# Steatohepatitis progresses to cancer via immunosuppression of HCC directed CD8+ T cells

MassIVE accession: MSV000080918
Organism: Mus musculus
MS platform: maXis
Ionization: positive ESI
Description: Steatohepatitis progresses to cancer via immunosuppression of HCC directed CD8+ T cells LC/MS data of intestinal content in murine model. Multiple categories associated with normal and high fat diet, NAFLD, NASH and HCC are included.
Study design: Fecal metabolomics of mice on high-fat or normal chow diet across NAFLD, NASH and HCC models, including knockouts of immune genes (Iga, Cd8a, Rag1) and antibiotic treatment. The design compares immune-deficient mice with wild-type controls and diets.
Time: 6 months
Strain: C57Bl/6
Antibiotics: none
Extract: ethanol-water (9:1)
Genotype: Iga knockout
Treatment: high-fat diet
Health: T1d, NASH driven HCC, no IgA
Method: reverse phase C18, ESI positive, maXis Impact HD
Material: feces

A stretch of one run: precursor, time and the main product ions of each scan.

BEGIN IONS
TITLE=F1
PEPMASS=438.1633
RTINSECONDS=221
438.1595 100
287.1956 42
269.1889 38
387.2485 36
180.1029 33
86.0969 29
251.1740 29
211.1409 26
285.1841 26
215.1367 22
225.0635 22
317.1523 21
429.6798 21
116.0701 21
126.1357 21
323.1097 20
420.1382 20
361.9873 20
END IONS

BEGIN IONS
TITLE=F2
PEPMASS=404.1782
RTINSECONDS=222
404.1725 100
187.1446 36
229.1534 30
86.1006 28
402.2469 26
175.1130 22
215.1371 22
292.2002 22
157.0988 21
183.1486 21
230.1564 20
142.1243 19
365.1942 19
386.1654 19
159.1200 17
331.2012 17
388.2599 17
361.1622 17
END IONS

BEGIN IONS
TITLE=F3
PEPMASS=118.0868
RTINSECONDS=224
118.0869 100
117.0726 16
END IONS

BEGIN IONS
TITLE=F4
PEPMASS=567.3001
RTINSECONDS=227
567.2995 100
120.0814 57
233.1664 38
244.1657 21
261.1593 20
86.0993 16
159.0932 12
234.1657 9
121.0839 9
224.1171 9
147.1144 7
209.1310 6
262.1603 6
564.3079 6
552.2280 6
366.1555 5
565.2786 5
456.7314 5
END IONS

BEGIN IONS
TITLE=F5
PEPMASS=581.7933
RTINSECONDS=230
215.1388 100
581.7950 48
136.0756 32
579.9699 30
197.1336 27
229.1544 25
245.1299 24
180.1049 23
86.0985 22
120.0823 21
424.1984 21
217.0841 19
340.2088 19
579.3110 18
226.1120 18
342.0625 17
175.0857 17
235.1070 17
END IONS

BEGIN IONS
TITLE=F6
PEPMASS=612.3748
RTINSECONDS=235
612.3726 100
157.1366 26
610.3368 21
355.2267 14
567.3765 14
86.0985 13
609.3375 11
185.1264 10
431.2614 10
591.3201 10
327.2351 9
270.1866 9
340.1915 9
204.1351 8
120.0863 7
242.1453 7
213.1598 7
468.2477 7
END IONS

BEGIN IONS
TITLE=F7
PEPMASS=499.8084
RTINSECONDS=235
120.0815 100
244.1678 63
276.1361 41
86.0981 38
118.0863 37
166.0892 34
389.2162 29
498.2896 25
271.2047 24
136.0768 23
129.0999 23
199.0969 23
82.0707 22
497.2081 22
323.0587 22
499.8102 21
171.1110 21
346.1891 20
END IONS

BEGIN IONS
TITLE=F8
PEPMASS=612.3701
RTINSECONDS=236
612.3713 100
157.1342 45
185.1270 26
609.8433 24
610.1996 23
609.3137 21
187.1086 20
242.1475 18
610.3127 18
211.1822 18
567.3814 16
609.3643 16
173.0905 15
284.1322 14
344.1681 14
431.1981 14
455.2977 14
454.3011 13
END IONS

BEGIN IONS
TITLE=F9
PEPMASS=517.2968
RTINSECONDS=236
517.2967 100
120.0816 79
143.1173 32
515.3224 32
159.0896 31
261.1583 30
223.1190 27
160.0954 23
231.1788 19
376.1774 19
226.1154 17
303.1694 17
402.7236 17
463.2751 17
86.1001 16
234.1693 16
90.0584 16
503.2964 16
END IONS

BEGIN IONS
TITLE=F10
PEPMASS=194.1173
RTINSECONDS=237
194.1195 100
82.0782 17
136.0805 14
120.0805 13
149.0113 13
164.0656 13
154.9017 12
95.0472 12
151.0938 12
173.9824 10
162.0732 10
147.1183 9
169.9693 8
84.0825 7
152.9363 6
164.9644 5
165.0129 5
END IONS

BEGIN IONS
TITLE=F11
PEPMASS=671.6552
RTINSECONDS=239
671.6491 100
130.0667 39
665.3240 34
233.0945 25
562.7535 21
170.0582 20
197.1065 20
132.0821 19
410.1933 18
147.1130 18
215.1345 18
669.3658 18
136.0714 17
185.1695 17
252.1077 17
540.7299 17
669.8519 17
665.9839 17
END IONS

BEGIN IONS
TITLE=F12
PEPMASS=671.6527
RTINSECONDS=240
159.0926 100
671.6567 99
252.1177 31
170.0603 30
141.1042 28
365.1740 26
669.2984 25
215.1377 24
143.1205 23
301.1122 22
452.2926 22
537.8135 22
195.1138 21
213.1237 21
665.9957 21
185.1247 20
393.1562 20
669.3388 20
END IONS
